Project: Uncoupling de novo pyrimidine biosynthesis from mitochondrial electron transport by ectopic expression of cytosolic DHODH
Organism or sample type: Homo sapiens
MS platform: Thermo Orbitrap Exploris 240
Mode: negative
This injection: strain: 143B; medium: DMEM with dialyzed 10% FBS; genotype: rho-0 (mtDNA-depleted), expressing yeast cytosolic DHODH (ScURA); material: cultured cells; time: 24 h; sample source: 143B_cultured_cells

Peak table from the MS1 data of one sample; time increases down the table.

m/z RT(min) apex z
102.056 3.97 1.4e5 -
131.071 3.98 1.6e5 -
366.166 3.98 1.4e5 -
128.038 4.00 7.2e5 -
446.058 4.00 1.7e5 -
430.084 4.03 1.1e6 -
128.032 4.03 4.7e5 -
428.170 4.03 2.7e5 -
435.173 4.03 2.5e5 -
369.110 4.03 1.9e5 -
325.184 4.03 1.9e5 -
60.986 4.05 5.8e5 -
115.076 4.05 2.7e5 -
291.156 4.05 1.8e5 -
457.155 4.06 1.9e5 -
339.199 4.06 1.4e5 -
257.078 4.08 1.3e6 -
130.040 4.08 4.4e5 -
368.107 4.09 1.2e6 -
311.169 4.09 1.9e5 -
218.080 4.09 1.3e5 -
581.109 4.11 4.1e5 -
199.072 4.11 2.7e5 -
129.032 4.12 2.9e5 -
641.172 4.12 2.7e5 -
219.087 4.12 2.6e5 -
280.079 4.12 2.3e5 -
399.018 4.12 1.7e5 -
271.228 4.12 1.7e5 -
285.271 4.12 1.5e5 -
176.056 4.14 6.0e5 -
205.160 4.14 2.2e5 -
60.968 4.14 1.2e5 -
339.122 4.15 8.7e5 -
302.061 4.15 2.1e5 -
111.020 4.15 1.3e5 -
185.155 4.17 1.7e5 -
199.000 4.19 1.4e5 -
490.147 4.20 3.7e5 -
60.987 4.22 5.7e5 -
226.864 4.22 4.3e5 -
157.087 4.22 2.3e5 -
237.134 4.23 1.6e5 -
340.126 4.23 1.5e5 -
208.029 4.25 5.2e5 -
269.249 4.26 1.4e5 -
302.001 4.26 1.3e5 -
155.010 4.28 3.2e5 -
190.010 4.29 3.9e5 -
144.030 4.29 2.2e5 -
100.985 4.29 2.2e5 -
297.070 4.31 1.8e5 -
213.186 4.31 1.1e5 -
168.050 4.31 1.1e5 -
143.071 4.34 1.6e5 -
74.025 4.36 2.1e5 -
339.199 4.36 1.4e5 -
255.982 4.36 1.3e5 -
167.058 4.37 1.3e5 -
187.072 4.39 5.1e5 -
238.128 4.39 2.2e5 -
226.862 4.40 4.7e5 -
102.064 4.43 1.5e5 -
131.071 4.45 1.6e5 -
124.991 4.47 4.5e5 -
231.023 4.47 1.5e5 -
237.134 4.47 1.4e5 -
224.165 4.48 1.6e5 -
115.004 4.50 5.7e5 -
166.994 4.50 1.8e5 -
146.966 4.51 3.0e5 -
71.014 4.51 2.6e5 -
60.009 4.53 2.3e5 -
143.071 4.53 2.0e5 -
138.020 4.53 1.3e5 -
60.999 4.54 7.0e5 -
185.082 4.54 1.5e5 -
269.249 4.54 1.3e5 -
173.082 4.56 1.9e5 -
271.228 4.56 1.6e5 -
162.982 4.56 1.1e5 -
143.108 4.57 2.0e5 -
100.986 4.60 2.8e5 -
115.076 4.60 2.0e5 -
820.570 4.60 1.8e5 -
203.067 4.60 1.8e5 -
235.121 4.62 2.9e5 -
170.080 4.62 1.5e5 -
213.186 4.62 1.4e5 -
89.043 4.64 2.0e5 -
325.184 4.64 1.9e5 -
213.150 4.65 1.9e5 -
90.028 4.65 1.7e5 -
167.035 4.67 4.2e5 -
116.929 4.67 2.7e5 -
68.996 4.67 1.3e5 -
166.994 4.68 1.8e5 -
60.009 4.70 2.3e5 -
102.020 4.71 2.1e5 -
299.068 4.75 2.2e5 -
192.034 4.76 1.0e6 -
239.140 4.76 4.8e5 -
226.863 4.76 4.7e5 -
170.997 4.76 3.2e5 -
173.082 4.76 1.4e5 -
102.064 4.76 1.3e5 -
185.082 4.76 1.1e5 -
75.009 4.78 5.7e5 -
311.169 4.78 1.9e5 -
194.906 4.79 3.2e5 -
121.030 4.79 1.3e5 -
150.040 4.81 2.6e5 -
149.047 4.82 2.5e5 -
102.056 4.82 2.0e5 -
199.134 4.82 1.4e5 -
233.021 4.84 3.1e5 -
98.967 4.84 2.0e5 -
322.009 4.84 1.7e5 -
60.986 4.85 6.2e5 -
319.077 4.85 4.2e5 -
188.036 4.85 2.6e5 -
89.043 4.85 1.8e5 -
168.050 4.85 1.6e5 -
90.028 4.87 1.5e5 -
61.000 4.88 7.3e5 -
221.155 4.88 1.6e5 -
256.094 4.90 7.4e5 -
215.067 4.90 1.7e5 -
143.071 4.92 1.7e5 -
71.014 4.92 1.4e5 -
60.991 4.93 1.2e6 -
60.999 4.93 6.5e5 -
162.982 4.93 1.7e5 -
272.019 4.93 1.4e5 -
113.036 4.96 2.2e5 -
281.161 4.96 1.7e5 -
157.025 4.98 7.5e5 -
73.030 4.98 6.7e5 -
146.046 4.98 1.3e5 -
167.058 4.99 1.3e5 -
115.077 5.01 1.5e5 -
60.986 5.03 4.7e5 -
137.036 5.04 6.7e5 -
61.001 5.04 2.8e5 -
68.996 5.04 1.9e5 -
103.999 5.06 1.3e5 -
288.060 5.07 2.0e5 -
414.170 5.09 6.2e5 -
451.136 5.09 2.5e5 -
354.106 5.09 1.1e5 -
430.157 5.12 2.1e5 -
392.126 5.12 2.0e5 -
102.064 5.12 1.1e5 -
407.172 5.13 2.1e5 -
281.161 5.15 1.3e5 -
429.154 5.17 6.5e5 -
71.014 5.17 1.5e5 -
225.065 5.18 1.1e6 -
171.066 5.18 7.4e5 -
60.987 5.18 5.2e5 -
185.155 5.18 1.8e5 -
415.173 5.18 1.6e5 -
122.968 5.18 1.5e5 -
103.999 5.18 1.4e5 -
61.000 5.20 6.0e5 -
265.057 5.20 4.1e5 -
331.029 5.20 2.5e5 -
205.160 5.20 1.4e5 -
115.076 5.21 1.5e5 -
323.042 5.23 2.5e5 -
269.249 5.23 2.2e5 -
165.041 5.23 2.1e5 -
640.242 5.23 1.5e5 -
178.903 5.24 1.6e5 -
259.130 5.26 2.3e5 -
68.996 5.29 2.1e5 -
311.169 5.30 1.4e5 -
174.957 5.32 1.8e5 -
199.000 5.34 2.5e5 -
228.932 5.34 1.7e5 -
122.968 5.34 1.2e5 -
237.134 5.35 1.8e5 -
430.993 5.35 1.5e5 -
285.271 5.41 1.4e5 -
115.004 5.43 2.3e5 -
162.982 5.43 1.7e5 -
194.906 5.45 7.1e5 -
60.986 5.45 5.8e5 -
60.978 5.45 1.7e5 -
76.970 5.46 2.1e5 -
114.020 5.46 1.2e5 -
271.228 5.48 1.7e5 -
182.964 5.49 5.9e5 -
312.011 5.49 1.6e5 -
213.186 5.49 1.1e5 -
85.030 5.51 2.7e5 -
157.087 5.51 2.0e5 -
162.960 5.51 1.2e5 -
199.134 5.52 1.5e5 -
205.083 5.52 1.5e5 -
166.994 5.52 1.5e5 -
89.043 5.54 1.9e5 -
216.099 5.55 2.0e5 -
60.995 5.57 9.0e5 -
61.001 5.57 3.0e5 -
285.271 5.57 1.4e5 -
116.929 5.59 5.5e5 -
146.966 5.59 3.0e5 -
283.078 5.59 2.4e5 -
290.029 5.59 1.7e5 -
296.074 5.60 4.5e5 -
175.072 5.60 1.4e5 -
235.121 5.62 2.7e5 -
172.958 5.62 2.2e5 -
233.078 5.62 1.1e5 -
170.997 5.63 3.8e5 -
131.071 5.63 1.8e5 -
71.014 5.63 1.8e5 -
167.058 5.63 1.8e5 -
200.023 5.63 1.4e5 -
315.002 5.65 1.9e5 -
61.009 5.65 1.5e5 -
61.000 5.66 5.0e5 -
226.863 5.68 4.4e5 -
162.982 5.68 1.9e5 -
221.155 5.68 1.8e5 -
300.009 5.68 1.7e5 -
213.150 5.68 1.2e5 -
224.166 5.71 2.0e5 -
165.041 5.71 1.8e5 -
178.903 5.71 1.5e5 -
115.076 5.73 2.5e5 -
60.999 5.74 4.7e5 -
206.047 5.74 3.3e5 -
140.919 5.74 3.1e5 -
78.919 5.76 1.1e6 -
122.968 5.76 1.8e5 -
302.007 5.76 1.7e5 -
228.932 5.76 1.6e5 -
254.882 5.76 1.2e5 -
226.864 5.77 3.8e5 -
157.087 5.77 2.1e5 -
237.134 5.77 2.0e5 -
285.271 5.77 2.0e5 -
168.050 5.77 1.8e5 -
74.025 5.79 1.1e5 -
142.917 5.80 3.5e5 -
114.020 5.80 2.3e5 -
312.011 5.82 1.5e5 -
820.570 5.82 1.4e5 -
102.064 5.82 1.2e5 -
143.108 5.83 2.3e5 -
221.155 5.83 1.0e5 -
151.061 5.85 1.6e5 -
87.045 5.86 2.1e5 -
76.970 5.86 1.8e5 -
205.160 5.86 1.3e5 -
166.994 5.88 1.7e5 -
224.013 5.90 1.5e5 -
252.884 5.90 1.5e5 -
641.090 5.90 1.3e5 -
208.934 5.91 2.6e5 -
71.014 5.91 1.9e5 -
134.895 5.93 6.8e5 -
68.996 5.93 1.8e5 -
189.035 5.96 1.8e5 -
213.149 5.96 1.4e5 -
205.083 5.96 1.4e5 -
187.038 5.97 5.1e5 -
154.928 5.97 1.9e5 -
258.056 5.97 1.1e5 -
308.057 5.99 1.4e5 -
293.176 6.00 3.3e5 -
256.059 6.00 3.1e5 -
187.098 6.00 2.6e5 -
329.172 6.00 1.8e5 -
330.166 6.02 4.1e5 -
329.153 6.02 3.1e5 -
363.971 6.04 2.1e5 -
281.161 6.04 1.5e5 -
299.026 6.04 1.3e5 -
304.016 6.05 2.9e5 -
196.065 6.05 2.8e5 -
114.020 6.05 1.6e5 -
421.929 6.05 1.5e5 -
128.035 6.07 5.4e5 -
306.013 6.07 2.7e5 -
89.043 6.07 2.1e5 -
144.030 6.07 8.1e4 -
328.169 6.08 7.2e5 -
188.093 6.08 6.1e5 -
115.004 6.08 2.0e5 -
325.184 6.08 1.7e5 -
166.994 6.08 1.0e5 -
270.215 6.08 8.7e4 -
192.034 6.10 4.7e5 -
205.160 6.10 1.9e5 -
419.932 6.10 1.3e5 -
169.098 6.11 4.7e5 -
273.101 6.11 2.8e5 -
259.130 6.11 2.6e5 -
167.834 6.11 2.1e5 -
268.801 6.11 1.5e5 -
119.947 6.11 1.5e5 -
86.025 6.11 1.0e5 -
312.908 6.13 3.6e5 -
174.947 6.14 5.5e5 -
187.109 6.14 4.0e5 -
78.959 6.14 3.4e5 -
306.077 6.14 3.3e5 -
330.919 6.14 3.1e5 -
232.094 6.14 2.5e5 -
200.806 6.14 1.9e5 -
171.066 6.14 1.7e5 -
124.122 6.14 1.5e5 -
144.866 6.14 1.4e5 -
314.905 6.14 1.3e5 -
196.065 6.16 4.4e5 -
152.884 6.16 2.4e5 -
362.102 6.17 4.5e5 -
455.097 6.17 1.9e5 -
213.186 6.17 1.3e5 -
134.943 6.19 3.6e5 -
295.984 6.19 3.0e5 -
243.171 6.19 3.0e5 -
232.925 6.19 2.1e5 -
224.166 6.19 1.8e5 -
198.954 6.19 1.8e5 -
178.054 6.21 1.7e5 -
279.148 6.21 1.5e5 -
150.887 6.21 1.5e5 -
102.056 6.21 1.4e5 -
135.069 6.21 1.3e5 -
198.809 6.21 1.2e5 -
213.150 6.21 1.2e5 -
98.974 6.21 1.1e5 -
114.020 6.21 9.9e4 -
195.811 6.22 8.3e5 -
210.932 6.22 7.0e5 -
286.912 6.22 5.6e5 -
185.155 6.22 1.7e5 -
196.075 6.22 1.4e5 -
784.150 6.24 2.6e5 -
175.072 6.24 2.1e5 -
96.922 6.25 3.2e5 -
222.044 6.25 2.8e5 -
222.077 6.25 1.6e5 -
99.009 6.25 1.2e5 -
248.054 6.27 1.1e6 -
297.981 6.27 2.7e5 -
119.050 6.27 2.4e5 -
441.080 6.27 2.2e5 -
355.939 6.27 1.8e5 -
242.103 6.27 1.8e5 -
507.071 6.27 1.7e5 -
224.040 6.27 1.6e5 -
288.909 6.27 1.6e5 -
157.047 6.27 1.3e5 -
359.124 6.27 1.2e5 -
238.025 6.28 9.1e5 1
196.065 6.28 6.1e5 -
253.999 6.28 1.8e5 -
163.040 6.28 1.4e5 -
143.108 6.28 1.2e5 -
383.122 6.30 5.3e5 -
449.113 6.30 4.7e5 -
202.083 6.30 1.9e5 -
218.040 6.31 5.7e5 -
218.033 6.31 2.5e5 -
108.902 6.31 1.6e5 -
217.037 6.31 1.4e5 -
120.067 6.31 1.2e5 -
114.020 6.31 9.4e4 -
158.040 6.33 1.1e6 -
132.946 6.33 7.9e5 -
179.056 6.33 3.8e5 -
290.088 6.33 3.0e5 -
235.094 6.34 3.8e5 -
249.058 6.34 1.2e5 -
99.970 6.34 8.0e4 -
240.022 6.36 3.3e5 -
130.051 6.36 1.5e5 -
311.169 6.36 1.1e5 -
100.971 6.36 1.0e5 -
252.941 6.36 7.1e4 -
196.065 6.38 5.7e5 -
60.987 6.38 3.4e5 -
247.061 6.38 2.9e5 -
287.052 6.38 2.2e5 -
451.109 6.38 1.8e5 -
162.041 6.38 1.6e5 -
417.179 6.38 1.2e5 -
241.094 6.38 1.2e5 -
115.076 6.38 1.1e5 -
103.999 6.38 9.3e4 -
198.809 6.39 6.0e5 -
166.837 6.39 4.1e5 -
168.832 6.39 3.3e5 -
200.806 6.39 3.0e5 -
256.232 6.39 1.2e5 -
